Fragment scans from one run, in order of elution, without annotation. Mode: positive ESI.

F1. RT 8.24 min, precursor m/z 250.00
ion 162.091: 87
ion 139.969: 56
ion 133.086: 167
ion 115.054: 78
ion 105.046: 64
ion 95.054: 104
ion 93.074: 73
ion 91.060: 161
ion 89.066: 869
ion 81.077: 55
ion 79.059: 95
ion 77.041: 61
ion 65.926: 73
ion 65.039: 117
ion 63.929: 72
ion 59.061: 999
ion 55.055: 57
ion 53.039: 82

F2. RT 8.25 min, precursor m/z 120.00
ion 118.086: 347
ion 110.060: 322
ion 100.079: 280
ion 96.049: 133
ion 95.054: 164
ion 91.060: 230
ion 79.059: 253
ion 67.054: 253
ion 65.926: 153
ion 65.039: 174
ion 63.929: 288
ion 62.929: 186
ion 60.045: 999
ion 59.073: 459
ion 58.065: 673
ion 58.029: 155
ion 55.055: 424
ion 53.039: 142

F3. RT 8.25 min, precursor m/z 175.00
ion 148.087: 495
ion 140.991: 435
ion 138.993: 999
ion 118.086: 487
ion 98.979: 367
ion 98.100: 513
ion 95.054: 387
ion 91.060: 586
ion 83.093: 605
ion 81.077: 435
ion 79.059: 416
ion 73.076: 688
ion 65.926: 437
ion 65.039: 431
ion 63.929: 771
ion 62.929: 591
ion 58.065: 368
ion 55.055: 631

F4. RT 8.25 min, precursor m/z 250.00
ion 162.091: 56
ion 141.966: 42
ion 139.969: 41
ion 133.086: 187
ion 115.054: 51
ion 95.054: 64
ion 93.074: 48
ion 91.059: 110
ion 90.068: 44
ion 89.066: 999
ion 87.050: 40
ion 79.059: 61
ion 77.041: 40
ion 65.926: 41
ion 65.039: 73
ion 63.929: 41
ion 59.061: 706
ion 53.039: 57

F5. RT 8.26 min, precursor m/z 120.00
ion 118.086: 368
ion 110.060: 345
ion 100.079: 287
ion 95.054: 174
ion 91.059: 261
ion 81.077: 144
ion 79.059: 241
ion 67.054: 245
ion 65.926: 163
ion 65.039: 166
ion 63.929: 289
ion 60.045: 999
ion 59.073: 500
ion 59.061: 127
ion 58.065: 655
ion 58.029: 166
ion 55.055: 429
ion 53.039: 147

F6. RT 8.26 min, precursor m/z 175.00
ion 148.087: 459
ion 139.969: 416
ion 138.993: 571
ion 118.086: 459
ion 98.979: 455
ion 98.100: 446
ion 97.068: 425
ion 95.054: 499
ion 91.059: 633
ion 83.093: 533
ion 81.077: 535
ion 79.059: 506
ion 73.076: 632
ion 65.926: 599
ion 65.039: 505
ion 63.929: 999
ion 62.929: 612
ion 55.055: 588

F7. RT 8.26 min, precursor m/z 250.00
ion 162.091: 35
ion 141.965: 27
ion 139.969: 27
ion 133.086: 213
ion 115.054: 34
ion 95.054: 45
ion 93.074: 33
ion 91.059: 69
ion 90.068: 47
ion 89.066: 999
ion 87.050: 38
ion 79.059: 39
ion 77.041: 33
ion 65.926: 31
ion 65.039: 53
ion 63.929: 30
ion 59.061: 554
ion 53.039: 34

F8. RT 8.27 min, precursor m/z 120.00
ion 118.086: 469
ion 110.060: 409
ion 100.079: 286
ion 95.054: 187
ion 91.059: 270
ion 81.077: 157
ion 79.059: 277
ion 67.054: 294
ion 65.926: 200
ion 65.039: 209
ion 63.929: 366
ion 62.929: 175
ion 60.045: 999
ion 59.073: 619
ion 58.065: 783
ion 58.029: 162
ion 55.055: 460
ion 53.039: 158

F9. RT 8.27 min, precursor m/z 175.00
ion 148.087: 504
ion 139.969: 448
ion 138.993: 640
ion 118.086: 472
ion 98.979: 420
ion 98.100: 461
ion 95.054: 506
ion 91.059: 708
ion 83.093: 566
ion 81.077: 500
ion 79.059: 473
ion 73.076: 673
ion 67.924: 502
ion 65.926: 599
ion 65.039: 513
ion 63.929: 999
ion 62.929: 624
ion 55.055: 611

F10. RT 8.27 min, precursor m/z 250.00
ion 139.969: 30
ion 133.086: 207
ion 115.054: 32
ion 105.046: 23
ion 98.979: 27
ion 95.054: 41
ion 93.074: 29
ion 91.060: 71
ion 90.068: 48
ion 89.066: 999
ion 87.050: 28
ion 79.059: 36
ion 77.041: 34
ion 65.926: 26
ion 65.039: 48
ion 63.929: 29
ion 59.061: 479
ion 53.039: 32

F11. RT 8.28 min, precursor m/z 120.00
ion 118.086: 449
ion 110.060: 366
ion 100.079: 280
ion 95.054: 185
ion 91.060: 266
ion 81.077: 168
ion 79.059: 275
ion 67.924: 141
ion 67.054: 254
ion 65.926: 185
ion 65.039: 182
ion 63.929: 336
ion 60.045: 999
ion 59.073: 604
ion 58.065: 768
ion 58.029: 164
ion 55.055: 443
ion 53.039: 158

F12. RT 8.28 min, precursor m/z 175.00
ion 148.087: 555
ion 138.993: 592
ion 118.086: 436
ion 98.979: 414
ion 98.100: 422
ion 97.961: 443
ion 95.054: 528
ion 91.059: 695
ion 83.093: 617
ion 81.077: 512
ion 79.059: 513
ion 73.076: 719
ion 67.924: 469
ion 65.926: 620
ion 65.039: 512
ion 63.929: 999
ion 62.929: 625
ion 55.055: 624

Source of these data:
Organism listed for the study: Air samples (PM2.5)
Instrument: Q Exactive HF-X
Run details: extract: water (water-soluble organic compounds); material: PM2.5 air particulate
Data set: MCOH LC-Orbitrap HRMS ESI+ WSOC Dataset
